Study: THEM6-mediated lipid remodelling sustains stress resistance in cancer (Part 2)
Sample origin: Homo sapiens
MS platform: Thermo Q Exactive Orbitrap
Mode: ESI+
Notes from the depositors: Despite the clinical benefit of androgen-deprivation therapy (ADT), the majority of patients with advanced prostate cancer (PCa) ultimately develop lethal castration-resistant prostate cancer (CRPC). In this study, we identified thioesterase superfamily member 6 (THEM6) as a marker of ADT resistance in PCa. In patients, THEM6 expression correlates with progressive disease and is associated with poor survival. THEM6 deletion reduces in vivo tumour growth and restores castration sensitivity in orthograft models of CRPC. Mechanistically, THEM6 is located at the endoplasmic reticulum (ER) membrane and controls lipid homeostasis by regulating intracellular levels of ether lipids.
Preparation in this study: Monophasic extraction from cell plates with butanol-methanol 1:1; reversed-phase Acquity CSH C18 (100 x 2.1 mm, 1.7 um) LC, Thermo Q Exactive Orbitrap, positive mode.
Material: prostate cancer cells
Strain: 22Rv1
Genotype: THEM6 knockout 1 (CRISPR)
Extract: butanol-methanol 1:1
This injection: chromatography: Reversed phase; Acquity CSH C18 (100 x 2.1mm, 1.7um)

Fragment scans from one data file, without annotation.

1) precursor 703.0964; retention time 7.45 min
184.0734 <100>
86.0965 <2>

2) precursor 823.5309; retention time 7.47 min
666.4825 <100>
725.5626 <57>
542.4896 <56>
184.0736 <10>
376.2102 <9>
75.0321 <8>
230.8785 <8>
131.8598 <7>
81.0778 <7>
99.9471 <7>

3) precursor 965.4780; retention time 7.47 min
666.4845 <100>
725.5599 <59>
542.4882 <37>
481.7365 <11>
890.4037 <10>
93.0227 <9>
175.9028 <9>
140.1315 <8>
177.1785 <8>
70.0033 <8>

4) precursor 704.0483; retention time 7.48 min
184.0734 <100>
185.0769 <5>
86.0965 <2>

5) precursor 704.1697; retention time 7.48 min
184.0734 <100>
185.0769 <5>
86.0965 <2>

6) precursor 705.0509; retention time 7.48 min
184.0734 <100>
185.0769 <18>
186.0779 <3>
86.0965 <3>

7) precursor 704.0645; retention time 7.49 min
184.0734 <100>
185.0769 <4>

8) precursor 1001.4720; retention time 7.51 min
881.5143 <100>
286.9908 <75>
461.5406 <7>
295.9237 <6>
251.0995 <6>
222.0009 <6>
176.1037 <6>

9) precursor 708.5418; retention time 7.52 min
184.0735 <100>
185.0771 <28>
186.0780 <13>
708.5438 <4>
86.0964 <2>

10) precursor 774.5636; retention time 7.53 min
184.0734 <100>
496.3382 <14>
104.1071 <11>
774.5639 <10>
589.5190 <10>
522.3536 <4>
339.2906 <4>
697.0238 <3>
612.3644 <3>
276.7696 <3>
261.2429 <3>
208.7682 <3>
190.8934 <3>
205.8350 <3>
190.8773 <2>

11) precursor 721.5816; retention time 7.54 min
184.0735 <100>
522.3545 <5>
142.1306 <4>
115.8728 <4>
56.0278 <3>

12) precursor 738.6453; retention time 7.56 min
184.0735 <100>
86.0966 <2>

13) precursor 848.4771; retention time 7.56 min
728.5177 <100>
669.4432 <75>
146.9821 <69>
545.4549 <37>
86.0965 <20>
523.4688 <15>
300.7799 <13>
203.9736 <13>
340.7597 <12>
128.9367 <12>
180.9456 <11>
72.0675 <10>
87.9340 <10>
63.9306 <9>

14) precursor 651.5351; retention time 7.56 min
651.5377 <100>
641.6347 <55>
228.0274 <48>
210.8542 <46>
131.0861 <44>
139.1057 <40>
81.0696 <38>

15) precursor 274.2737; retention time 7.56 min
274.2741 <100>
234.6395 <1>
170.5768 <1>
212.3040 <1>
182.1540 <1>
50.0287 <1>

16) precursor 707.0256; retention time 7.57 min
184.0734 <100>
185.0769 <4>

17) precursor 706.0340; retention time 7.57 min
184.0734 <100>
86.0964 <2>

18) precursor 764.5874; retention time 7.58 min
184.0735 <100>
706.5307 <11>
339.2834 <2>
656.0540 <2>
517.3559 <2>

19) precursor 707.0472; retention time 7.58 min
184.0735 <100>
185.0769 <4>

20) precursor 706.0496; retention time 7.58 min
184.0734 <100>
86.0965 <2>

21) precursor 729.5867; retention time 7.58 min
184.0735 <100>
146.9819 <18>
546.4594 <10>
670.4487 <9>
86.0966 <5>
524.4744 <4>

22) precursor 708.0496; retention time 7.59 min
184.0734 <100>
185.0769 <17>
186.0778 <2>
86.0965 <2>

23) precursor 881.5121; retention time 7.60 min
604.5385 <100>
286.9904 <66>
881.5167 <49>
603.5305 <25>
124.1499 <5>
62.0728 <4>

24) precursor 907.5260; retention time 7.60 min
286.9905 <100>
907.5292 <70>
792.2912 <6>
94.9433 <5>
732.9913 <5>
98.9840 <5>
426.1276 <5>
81.0260 <4>
208.9425 <4>
320.1076 <4>

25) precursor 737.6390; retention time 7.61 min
184.0734 <100>

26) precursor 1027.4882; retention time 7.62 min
907.5275 <100>
286.9898 <52>
604.7806 <7>
240.8382 <6>
242.2179 <6>
223.8788 <6>
130.9655 <6>
95.0571 <6>
103.8483 <6>
87.0671 <5>

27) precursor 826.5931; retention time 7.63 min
184.0735 <100>
728.5174 <32>
456.9359 <10>
146.9825 <9>
419.9140 <8>
548.3191 <8>
763.0129 <8>
504.1547 <8>

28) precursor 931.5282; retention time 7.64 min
286.9906 <100>
931.5222 <52>
625.4471 <8>
850.8752 <8>
715.4786 <8>
533.3901 <8>
734.9117 <7>
431.4895 <7>
652.6499 <7>
68.0336 <6>
66.9804 <6>
97.0994 <5>
85.8927 <5>

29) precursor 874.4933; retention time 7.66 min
754.5361 <100>
146.9824 <54>
571.4663 <45>
695.4589 <36>
520.5302 <9>
486.9357 <9>
172.0797 <8>
440.2207 <8>
484.0764 <7>
80.0217 <7>
185.2068 <6>
82.9235 <6>

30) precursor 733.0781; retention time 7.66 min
184.0734 <100>
185.0768 <5>
86.0965 <2>
